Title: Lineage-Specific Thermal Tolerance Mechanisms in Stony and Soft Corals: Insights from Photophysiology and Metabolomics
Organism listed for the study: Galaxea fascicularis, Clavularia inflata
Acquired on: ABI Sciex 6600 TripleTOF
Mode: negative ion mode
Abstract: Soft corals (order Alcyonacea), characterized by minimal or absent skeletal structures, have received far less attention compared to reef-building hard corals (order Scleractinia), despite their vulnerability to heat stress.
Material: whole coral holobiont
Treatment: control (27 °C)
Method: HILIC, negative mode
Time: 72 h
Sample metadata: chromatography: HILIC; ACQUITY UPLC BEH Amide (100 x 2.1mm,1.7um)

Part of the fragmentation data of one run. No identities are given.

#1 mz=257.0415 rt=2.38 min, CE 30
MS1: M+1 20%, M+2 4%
59.0141:0.23
61.9913:1.00
96.9604:0.52

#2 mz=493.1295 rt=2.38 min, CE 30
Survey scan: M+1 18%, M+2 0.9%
61.9877:1.00
243.0628:0.11

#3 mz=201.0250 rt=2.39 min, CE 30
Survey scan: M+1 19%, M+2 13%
59.0142:1.00

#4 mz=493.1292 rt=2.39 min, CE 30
61.9887:1.00
158.0813:0.05

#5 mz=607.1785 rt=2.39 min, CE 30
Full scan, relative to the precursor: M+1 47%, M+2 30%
531.1689:1.00
563.1953:0.12

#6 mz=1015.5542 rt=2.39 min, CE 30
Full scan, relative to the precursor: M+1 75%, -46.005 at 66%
253.2096:0.03
273.1857:0.05
301.2139:0.10
397.1366:0.23
415.1394:0.11
653.3010:0.07
653.3182:0.07
671.3215:0.14
681.3323:0.03
681.3522:0.19
699.3515:1.00
699.3960:0.05
716.5308:0.18
716.5637:0.07
780.5815:0.04
955.5389:0.40

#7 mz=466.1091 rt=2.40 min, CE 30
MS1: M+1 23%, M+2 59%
78.9568:0.25
112.0415:0.45
125.0233:0.36
148.0112:0.26
168.0399:0.37
269.2785:0.23
358.1051:0.13
395.2537:0.42
405.2706:1.00

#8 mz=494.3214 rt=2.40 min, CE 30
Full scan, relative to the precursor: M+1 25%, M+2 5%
61.9880:0.08
78.9573:0.03
210.0447:0.01
283.2589:0.09
405.2726:0.11
423.2734:0.08
423.2968:0.02
494.3203:1.00

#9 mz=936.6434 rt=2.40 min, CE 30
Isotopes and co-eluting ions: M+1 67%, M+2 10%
301.2174:0.17
325.2168:0.04
379.1232:0.04
380.1349:0.08
397.1288:0.05
398.1521:0.04
448.3250:0.16
633.4610:0.03
656.3333:0.03
660.3731:0.07
699.3554:0.07
714.5059:0.08
744.4839:0.05
745.4989:0.05
774.4790:0.09
774.5190:0.49
774.5518:0.16
814.5967:0.28
846.6113:0.57
846.6572:0.18
862.5141:0.08
862.6160:1.00
876.5840:0.20
876.6146:0.10
876.6356:0.23
877.5848:0.04
936.6507:0.56

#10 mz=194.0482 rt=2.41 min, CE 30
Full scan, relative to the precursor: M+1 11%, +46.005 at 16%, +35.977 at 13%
96.9618:1.00

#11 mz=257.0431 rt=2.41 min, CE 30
59.0167:0.28
61.9893:1.00
96.9623:0.21
97.9640:0.14
125.0057:0.12

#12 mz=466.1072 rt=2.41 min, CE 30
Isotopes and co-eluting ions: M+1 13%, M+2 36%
79.9594:0.06
89.0234:0.25
97.0301:0.13
125.0253:0.45
140.0126:0.12
168.0326:0.17
196.0407:0.84
201.0203:0.29
377.2512:0.39
395.2356:0.13
395.2607:1.00

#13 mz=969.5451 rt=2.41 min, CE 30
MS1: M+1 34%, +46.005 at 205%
253.2251:0.08
275.2021:0.25
287.0821:0.07
287.1960:0.20
301.2137:0.51
379.1235:0.40
379.1560:0.06
397.1306:0.32
633.3408:0.19
651.3605:0.09
655.3284:1.00
667.3151:0.05
667.3288:0.25
673.3262:0.18
681.3392:0.37
685.3234:0.16
685.3398:0.08
699.3246:0.12
699.3576:0.26
774.5298:0.11
895.6501:0.15
909.4844:0.15
909.5463:0.38
909.5709:0.45
909.6133:0.09
909.8442:0.06
957.5914:0.12

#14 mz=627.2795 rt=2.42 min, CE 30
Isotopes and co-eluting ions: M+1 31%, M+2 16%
532.1667:0.02
533.1757:0.03
551.1931:0.02
553.2999:0.07
565.1995:0.12
565.2294:0.02
625.3043:0.02
627.2782:1.00

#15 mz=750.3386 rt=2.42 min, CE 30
227.1973:0.09
301.2192:0.03
303.2305:0.27
464.3085:0.04
555.2798:0.97
676.5226:1.00
676.5846:0.04

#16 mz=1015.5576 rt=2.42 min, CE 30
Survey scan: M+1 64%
273.1828:0.04
301.2071:0.06
301.2198:0.07
379.1193:0.04
397.1336:0.18
415.1382:0.06
653.3037:0.05
681.3418:0.14
699.3540:1.00
832.5545:0.06
955.5322:0.38

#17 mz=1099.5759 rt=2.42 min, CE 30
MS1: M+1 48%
141.0172:0.10
681.3575:0.24
695.2998:0.12
699.3241:0.24
699.3583:0.58
916.5723:0.23
957.5336:0.28
979.5268:0.50
979.5618:0.19
1039.5121:0.29
1039.5609:1.00
1039.6102:0.15

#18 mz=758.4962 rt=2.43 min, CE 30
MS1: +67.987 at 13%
319.2268:0.05
532.1489:0.04
553.3786:0.01
608.1865:0.01
684.5352:0.05
690.3152:0.03
758.4951:1.00

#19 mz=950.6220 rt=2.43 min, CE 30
397.1378:0.16
462.2956:0.31
480.2960:0.45
788.4720:0.43
788.5107:0.98
828.5562:0.18
860.5797:0.36
860.6104:0.57
860.6484:0.30
876.5649:0.06
876.5916:1.00
890.5880:0.76
890.6268:0.86
891.5919:0.24

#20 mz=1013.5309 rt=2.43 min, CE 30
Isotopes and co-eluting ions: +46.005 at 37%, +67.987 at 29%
273.1762:0.25
301.2180:0.09
397.1354:1.00
677.3159:0.13
695.3257:0.40
699.3297:0.27
699.3705:0.93
757.3141:0.83
818.5790:0.29
953.4824:0.31
953.5149:0.62
953.5287:0.31

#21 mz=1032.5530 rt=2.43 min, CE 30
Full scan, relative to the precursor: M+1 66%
61.9887:0.15
302.2259:0.04
673.3264:0.10
1032.5391:1.00

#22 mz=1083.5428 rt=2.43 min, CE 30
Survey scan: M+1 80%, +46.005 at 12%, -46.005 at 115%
124.9935:0.73
1032.5458:0.42
1083.5535:1.00

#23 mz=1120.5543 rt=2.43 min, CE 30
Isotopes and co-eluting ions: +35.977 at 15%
161.9673:1.00
1120.5525:0.38

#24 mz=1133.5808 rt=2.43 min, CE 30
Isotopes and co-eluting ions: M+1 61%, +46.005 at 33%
129.0179:0.17
175.0271:1.00
959.5599:0.37
1070.5525:0.40
1133.5952:0.51

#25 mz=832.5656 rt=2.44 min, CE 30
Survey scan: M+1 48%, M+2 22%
325.1950:0.01
363.2503:0.01
413.2856:0.01
418.2678:0.01
436.2880:0.01
464.3192:0.01
561.3942:0.01
587.3857:0.01
630.4242:0.01
744.4775:0.09
758.5964:0.02
780.5665:0.01
780.6024:0.01
782.5927:0.01
800.5419:0.17
832.5687:1.00

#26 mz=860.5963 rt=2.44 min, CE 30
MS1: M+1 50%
363.2499:0.01
413.2834:0.01
464.3130:0.01
730.5011:0.01
772.5123:0.06
786.5728:0.01
786.6273:0.01
828.5746:0.14
832.5722:0.01
860.6022:1.00

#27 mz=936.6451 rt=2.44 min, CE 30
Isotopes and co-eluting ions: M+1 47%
301.2226:0.03
380.1190:0.04
392.2119:0.04
397.1352:0.04
448.3171:0.05
466.3254:0.05
589.4158:0.03
633.4681:0.07
634.3471:0.03
659.3607:0.03
774.5278:0.49
814.5894:0.30
830.5927:0.09
846.6166:0.28
862.6143:1.00
876.5821:0.03
876.6344:0.61
876.6694:0.06
877.5839:0.04
931.5068:0.05
936.6423:0.36

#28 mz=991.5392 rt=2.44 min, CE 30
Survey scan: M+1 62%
275.1997:0.24
301.2164:0.04
379.1229:0.11
397.1340:0.28
415.1407:0.03
655.3295:0.73
673.3380:0.33
681.3455:0.06
699.3552:0.10
931.5392:1.00
955.5258:0.03

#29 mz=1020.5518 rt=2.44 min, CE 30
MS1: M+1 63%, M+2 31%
61.9886:0.18
301.2162:0.01
302.2190:0.01
303.2295:0.01
379.1175:0.01
397.1293:0.01
656.3340:0.01
657.3445:0.02
658.3458:0.01
658.3605:0.01
673.3494:0.01
675.3542:0.01
676.3445:0.02
681.3633:0.01
682.3471:0.03
684.3403:0.01
699.3485:0.01
700.3634:0.01
957.5508:0.02
959.5584:0.02
960.5644:0.11
984.5775:0.01
1017.2958:0.01
1020.5516:1.00

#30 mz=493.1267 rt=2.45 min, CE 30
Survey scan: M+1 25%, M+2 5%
61.9888:1.00
211.1711:0.04
229.1766:0.05
265.1325:0.05
265.2560:0.05
266.1537:0.20
281.2389:0.31
283.2677:0.20

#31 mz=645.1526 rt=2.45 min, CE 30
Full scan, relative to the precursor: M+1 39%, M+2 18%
462.3000:0.23
503.1616:0.10
531.1606:1.00
533.1620:0.55
533.1839:0.07
565.1998:0.04
607.1693:0.71
607.1937:0.11
609.1723:0.51
609.1985:0.24
643.1580:0.04

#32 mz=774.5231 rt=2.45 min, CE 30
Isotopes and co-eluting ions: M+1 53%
293.1752:0.01
325.2007:0.06
724.5278:0.01
724.5448:0.01
772.0513:0.01
774.5226:1.00

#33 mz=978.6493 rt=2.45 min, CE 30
275.2004:0.33
301.2113:0.17
379.1235:0.29
397.1385:0.48
490.3268:0.17
604.4066:0.22
655.3223:0.32
655.3369:0.12
656.3301:0.22
673.3358:0.06
674.3448:0.15
675.4904:0.21
681.3502:0.28
681.3798:0.09
699.3492:0.18
699.3652:0.09
816.5148:0.64
816.5662:0.08
856.5825:0.40
856.6232:0.03
888.6287:0.34
901.7486:0.07
904.6313:1.00
904.6628:0.17
918.6361:0.97
957.5466:0.10
957.5748:0.07
978.6354:0.21

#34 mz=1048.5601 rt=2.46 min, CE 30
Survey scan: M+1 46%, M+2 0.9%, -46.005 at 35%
380.1229:0.01
655.3060:0.02
678.3903:0.03
988.6166:0.04
1048.5728:1.00

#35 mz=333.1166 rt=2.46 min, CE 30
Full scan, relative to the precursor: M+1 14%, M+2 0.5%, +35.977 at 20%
65.9978:0.75
98.0255:1.00
149.0384:0.56
176.0476:0.18

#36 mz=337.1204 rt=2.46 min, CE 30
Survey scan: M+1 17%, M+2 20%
99.0567:1.00

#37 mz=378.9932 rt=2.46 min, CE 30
59.0121:0.52
259.0907:0.87
343.2628:1.00

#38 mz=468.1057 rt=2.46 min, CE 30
89.0235:0.34
97.0257:0.20
112.0406:0.35
119.0371:0.06
125.0255:1.00
179.0496:0.15
179.0605:0.05
255.2259:0.55
305.0872:0.13

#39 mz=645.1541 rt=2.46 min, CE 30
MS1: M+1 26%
503.1729:0.02
505.1690:0.06
531.1408:0.07
531.1661:0.41
533.1671:0.58
533.2183:0.03
537.1821:0.03
549.1677:0.08
563.2086:0.02
565.2205:0.13
575.1470:0.06
577.1584:0.11
607.1586:0.04
607.1769:0.16
607.1953:0.08
609.1591:0.13
609.1810:0.44
643.1495:0.05
645.1597:1.00

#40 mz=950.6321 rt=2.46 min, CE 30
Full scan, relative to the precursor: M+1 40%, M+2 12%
392.2038:0.04
419.2722:0.06
462.2898:0.09
480.3072:0.11
603.3983:0.10
647.4504:0.23
788.5056:1.00
788.5567:0.14
828.5674:0.32
828.6216:0.14
855.5541:0.15
860.5966:0.79
876.5579:0.25
876.5853:0.80
876.6315:0.21
876.6655:0.09
890.5923:0.87
890.6187:0.09
890.6503:0.15
950.6320:0.25

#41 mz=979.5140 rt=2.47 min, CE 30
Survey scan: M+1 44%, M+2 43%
275.1934:0.01
397.1243:0.02
491.3415:0.01
655.3387:0.01
673.3180:0.01
817.5102:0.01
857.6417:0.01
889.6078:0.01
905.6055:0.02
905.6597:0.03
919.6172:0.01
919.6403:0.02
919.6741:0.01
979.5159:1.00

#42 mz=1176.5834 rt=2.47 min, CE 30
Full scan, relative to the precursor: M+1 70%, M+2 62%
168.0310:0.05
218.0230:0.18
991.5220:0.06
993.5305:1.00
1176.5923:0.03

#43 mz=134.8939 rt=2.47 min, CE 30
99.9245:1.00

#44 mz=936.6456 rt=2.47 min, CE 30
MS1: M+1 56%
398.1360:0.05
448.3159:0.13
466.3219:0.03
633.3453:0.04
633.4761:0.06
774.5248:0.69
814.5941:0.40
830.5884:0.04
846.6208:0.40
862.6177:1.00
876.6325:0.57
936.6594:0.29

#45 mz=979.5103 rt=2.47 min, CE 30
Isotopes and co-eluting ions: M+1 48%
275.2015:0.01
397.1396:0.01
490.3124:0.01
655.3150:0.01
667.3287:0.01
774.5250:0.01
817.5383:0.01
846.6374:0.02
862.6389:0.01
905.6049:0.02
905.6434:0.03
919.6396:0.01
932.5763:0.01
979.5143:1.00

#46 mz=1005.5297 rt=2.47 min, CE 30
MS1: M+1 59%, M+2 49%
993.5344:0.56
1005.5380:1.00

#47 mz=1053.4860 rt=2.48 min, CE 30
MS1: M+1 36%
92.9297:0.11
94.9239:0.31
275.1942:0.25
301.2195:0.11
397.1355:0.04
655.3268:0.32
655.3435:0.05
655.3567:0.12
681.3553:0.20
699.3666:0.15
700.3699:0.10
957.5601:1.00
981.5110:0.12
1017.4880:0.15
1017.5208:0.24
1053.5005:0.15

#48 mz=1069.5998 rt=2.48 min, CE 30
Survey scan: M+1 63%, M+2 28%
108.9043:0.04
301.2069:0.07
301.2226:0.09
327.2271:0.27
327.2430:0.04
397.1360:0.19
681.3337:0.26
681.3681:0.05
699.3323:0.08
699.3607:0.13
707.3582:0.50
725.3667:0.19
990.4847:0.16
1009.5164:0.06
1009.5549:0.34
1009.5857:1.00
1009.6310:0.16
1069.5928:0.21

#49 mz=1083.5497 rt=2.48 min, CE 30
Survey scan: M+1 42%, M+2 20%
79.9588:0.05
124.9931:1.00

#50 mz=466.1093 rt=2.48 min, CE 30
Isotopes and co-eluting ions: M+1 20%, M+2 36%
59.0148:0.05
71.0139:0.03
89.0253:0.08
97.0297:0.21
112.0397:0.15
113.0224:0.05
119.0345:0.08
125.0241:1.00
140.0106:0.04
179.0516:0.07
179.0667:0.06
197.0413:0.06
197.0607:0.06
250.0644:0.04
305.0891:0.10
317.0908:0.03
358.1129:0.23
384.0868:0.07
405.2547:0.08
430.2549:0.08

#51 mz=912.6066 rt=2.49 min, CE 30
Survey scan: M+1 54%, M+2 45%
743.5143:0.04
774.5273:0.03
828.6084:0.09
830.5594:0.03
830.5875:0.03
862.6190:1.00
912.6084:0.37
